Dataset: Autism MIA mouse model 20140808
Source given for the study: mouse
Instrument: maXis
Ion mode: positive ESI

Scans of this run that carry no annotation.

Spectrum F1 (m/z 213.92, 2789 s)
80.95:50 93.17:56 107.21:52 115.95:50 126.01:50 158.93:80 162.99:48 171.47:52 172.96:46 172.98:100 173.93:53 180.47:50 180.95:50 186.66:50 187.46:60 189.96:49 190.55:62 199.10:64 199.96:57 200.94:77 203.47:61 204.54:50

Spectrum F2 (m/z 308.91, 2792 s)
214.74:46 230.94:51 250.91:100 253.40:49 257.91:47 258.94:46 261.42:46 263.92:52 265.91:70 268.92:54 269.92:89 270.43:51 284.39:48 284.43:49 284.66:46 284.92:52 286.93:46 287.56:59 290.83:49 290.90:82 294.92:47 298.08:51

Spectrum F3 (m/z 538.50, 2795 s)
364.90:19 414.88:20 436.35:21 450.39:23 453.95:19 459.24:18 480.48:18 493.81:28 496.29:23 497.99:21 498.50:69 498.58:21 498.80:19 499.00:38 500.97:18 501.03:21 507.50:100 508.00:19 508.51:21 510.00:31 519.00:20 524.60:18

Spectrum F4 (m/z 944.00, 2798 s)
48.20:58 65.32:17 224.38:5 610.77:35 773.19:38 778.07:38 783.89:49 807.13:33 816.10:44 832.15:43 835.05:59 852.64:35 857.11:8 859.28:28 869.61:33 879.55:54 883.35:48 906.83:47 927.29:10 943.99:100 944.12:18

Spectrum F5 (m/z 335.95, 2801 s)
221.87:39 225.16:37 234.41:39 264.87:34 281.43:37 284.37:41 290.90:38 292.59:41 294.92:55 294.96:39 296.05:34 299.93:36 300.91:34 302.89:41 310.87:38 311.41:35 312.92:100 314.92:45 316.04:39 317.95:67 318.88:38 328.87:43

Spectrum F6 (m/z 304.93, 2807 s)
62.68:28 83.07:30 88.95:26 134.94:24 227.89:32 238.87:28 245.89:74 252.41:29 255.42:29 261.92:29 263.91:100 265.87:27 268.92:24 270.90:30 272.92:28 273.45:29 274.93:39 281.91:50 285.92:30 297.92:27 301.94:26 305.15:34

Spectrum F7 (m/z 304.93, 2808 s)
114.28:42 200.90:52 216.92:45 227.88:71 245.89:78 256.43:43 256.92:48 257.91:42 259.43:44 263.92:100 264.90:52 265.91:45 271.91:41 273.03:43 273.91:49 274.91:44 276.91:41 277.91:45 281.91:85 283.42:43 284.43:44 288.44:41

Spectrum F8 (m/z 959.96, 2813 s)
419.24:22 445.03:10 735.19:9 750.67:13 779.69:12 783.17:16 806.63:19 809.48:16 811.04:18 827.22:21 836.91:22 853.15:21 865.60:13 902.69:17 906.78:20 923.59:12 939.63:12 945.62:9 956.62:9 957.95:14 959.96:100 960.17:18

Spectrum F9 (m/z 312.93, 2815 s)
223.41:44 228.85:45 230.90:44 245.87:46 248.89:72 249.91:45 251.93:40 258.90:63 264.91:41 271.28:47 273.89:49 276.91:49 278.90:54 281.45:43 284.97:41 286.02:42 286.90:54 294.92:100 299.90:48 302.97:42 307.89:53 312.93:86

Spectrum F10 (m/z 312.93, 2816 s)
112.41:32 138.97:28 199.39:27 214.87:29 236.79:27 237.88:29 256.89:27 258.90:42 259.40:33 262.42:30 266.92:46 276.91:92 278.90:29 282.23:33 286.93:47 289.38:28 294.92:100 298.88:32 302.56:27 304.89:31 310.06:28 312.93:82

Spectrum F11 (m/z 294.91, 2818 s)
140.92:46 144.51:45 158.95:39 220.92:43 226.96:49 232.93:100 234.93:38 234.95:38 236.87:41 238.43:47 239.94:48 250.41:48 257.59:42 260.91:43 261.41:43 265.37:48 266.42:49 269.89:52 270.94:42 281.43:39 285.92:43 294.93:75

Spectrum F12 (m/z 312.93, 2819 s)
139.16:35 224.90:35 232.91:49 252.91:50 259.89:53 263.89:47 268.39:37 273.58:42 276.03:35 276.91:56 276.96:47 277.91:48 280.40:40 281.43:40 285.29:40 286.40:40 291.91:42 294.91:100 294.99:37 299.90:35 312.89:40 312.93:78

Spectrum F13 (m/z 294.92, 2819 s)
54.05:47 214.93:50 215.98:48 224.88:47 227.37:52 227.93:51 232.93:100 234.91:62 234.95:65 245.61:47 246.43:50 259.95:54 260.92:54 261.86:48 265.41:51 266.84:50 268.88:48 269.39:64 273.41:56 274.49:65 279.42:49 284.42:50

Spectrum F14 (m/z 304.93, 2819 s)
81.71:35 116.67:32 216.83:33 233.92:46 238.89:41 239.39:32 245.90:55 247.90:41 251.88:36 252.93:31 263.90:100 264.89:42 265.90:57 270.72:32 271.25:39 279.42:39 281.91:65 283.91:54 284.93:31 286.92:39 287.94:32 297.68:32

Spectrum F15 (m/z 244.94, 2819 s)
184.99:55 185.12:49 189.20:54 194.94:54 195.91:59 199.92:52 203.38:52 203.91:49 203.94:49 204.95:77 212.04:61 217.94:67 218.44:57 218.94:49 222.42:49 222.92:53 223.94:54 226.92:51 230.93:100 231.46:54 232.94:54 240.93:55

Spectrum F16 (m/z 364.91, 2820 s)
53.72:42 149.14:47 209.06:43 222.98:42 243.89:53 257.36:59 259.89:43 266.87:48 270.82:48 286.91:43 291.90:100 305.87:46 317.85:48 320.88:43 322.86:43 328.89:45 341.89:44 341.92:47 342.38:43 345.44:43 362.88:43 363.19:45

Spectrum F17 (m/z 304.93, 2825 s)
143.61:30 156.89:28 157.51:31 179.12:38 208.98:29 227.88:70 245.89:84 250.09:41 251.91:39 260.92:29 261.43:33 262.41:38 262.91:32 263.90:100 265.95:35 267.41:30 268.90:36 270.92:29 281.92:34 283.93:36 286.93:49 288.90:29

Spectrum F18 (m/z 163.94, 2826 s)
96.64:41 100.94:39 106.99:41 115.97:48 116.94:48 120.56:54 125.98:46 127.01:43 130.96:52 133.98:100 134.48:52 134.97:69 136.96:45 138.95:42 139.03:36 142.99:47 144.00:41 144.48:48 144.97:44 145.98:67 159.13:40 163.98:54

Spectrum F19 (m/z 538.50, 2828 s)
282.27:33 332.87:27 339.49:41 395.46:28 429.52:39 433.78:27 450.47:40 463.97:29 464.87:37 467.77:28 481.82:31 481.95:30 482.32:31 486.29:38 498.22:29 498.49:100 498.95:28 499.73:35 500.98:30 507.50:80 508.01:55 510.00:76

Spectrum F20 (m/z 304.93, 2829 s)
162.67:38 167.54:34 203.83:34 209.88:33 227.88:44 229.88:36 237.88:48 245.89:83 248.45:42 255.13:40 259.90:36 261.90:34 263.90:100 265.92:41 266.39:34 271.96:38 272.43:47 274.92:40 275.41:36 276.89:38 279.91:34 288.91:40

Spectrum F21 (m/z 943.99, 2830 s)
54.89:8 737.67:35 763.69:10 768.71:7 798.64:24 800.52:37 802.71:5 803.96:15 819.47:24 835.06:24 841.60:23 842.61:16 859.54:38 871.59:24 892.47:18 926.68:7 943.99:100 944.16:10

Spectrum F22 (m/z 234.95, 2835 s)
150.92:25 155.93:16 157.98:16 167.91:17 168.97:16 180.93:18 194.88:16 195.91:22 198.93:17 200.94:37 201.92:25 203.96:17 207.16:20 209.96:19 212.26:18 213.92:19 216.44:16 216.94:37 219.96:16 220.96:17 232.93:46 234.95:100

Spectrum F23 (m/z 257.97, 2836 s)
158.93:41 161.89:38 165.90:38 186.92:42 195.91:59 200.94:40 201.94:44 203.92:44 204.41:49 205.43:45 206.08:38 212.97:49 216.94:88 221.95:39 223.44:54 224.45:38 234.95:100 235.45:42 236.95:40 237.42:63 243.93:45 252.96:55

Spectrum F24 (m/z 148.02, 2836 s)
89.46:27 105.95:23 110.01:19 111.24:15 112.96:16 115.98:18 118.18:6 123.96:16 124.05:11 124.16:8 125.48:20 125.98:18 128.02:13 128.55:31 128.96:22 130.01:100 130.97:22 132.01:17 133.95:17 134.49:22 141.07:26 148.02:20

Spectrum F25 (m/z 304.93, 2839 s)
124.25:20 209.88:27 227.89:28 233.90:21 235.88:18 242.45:17 245.90:70 245.94:23 249.92:19 251.92:19 263.90:100 265.42:19 265.90:29 267.97:18 269.92:20 276.91:23 279.44:24 279.92:19 280.93:18 283.92:18 290.88:19 305.16:23

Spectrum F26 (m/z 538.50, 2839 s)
95.01:28 150.97:26 346.91:24 428.86:42 442.49:47 451.49:26 454.82:25 458.15:33 465.77:29 470.15:40 480.48:45 498.49:100 498.95:29 499.00:27 499.86:25 500.98:30 503.38:36 507.49:93 507.57:28 510.01:33 514.83:26 519.02:25

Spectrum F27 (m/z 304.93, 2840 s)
112.08:14 190.63:18 190.94:15 219.93:15 220.40:18 225.42:19 245.89:39 247.86:15 247.89:28 251.93:16 254.89:18 255.37:17 260.94:15 263.91:100 272.44:19 274.60:17 276.24:19 281.91:63 283.92:20 288.41:17 294.25:17 295.42:16

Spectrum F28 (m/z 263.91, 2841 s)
134.79:37 199.43:44 202.95:40 209.92:34 215.91:34 221.92:32 222.96:49 225.90:42 229.99:38 232.31:32 232.91:34 233.92:44 234.92:40 235.07:32 240.94:71 242.93:34 244.94:100 245.94:32 249.91:32 250.44:39 261.93:36 262.14:39

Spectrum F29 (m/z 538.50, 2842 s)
362.95:19 413.34:19 428.85:18 436.91:20 442.48:21 447.00:21 475.76:18 477.28:20 480.49:19 489.49:23 496.79:21 497.12:19 498.49:91 498.65:24 499.00:34 501.47:19 507.49:100 507.98:21 510.01:19 510.14:20 510.50:22 513.12:20

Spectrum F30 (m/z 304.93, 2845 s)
130.97:19 209.88:27 210.93:20 215.94:22 225.89:18 227.88:26 235.88:17 237.89:24 238.89:18 242.91:30 244.91:19 245.83:17 245.90:32 250.92:19 258.41:18 260.92:28 263.91:100 264.91:29 281.92:33 283.23:19 285.43:21 291.92:18
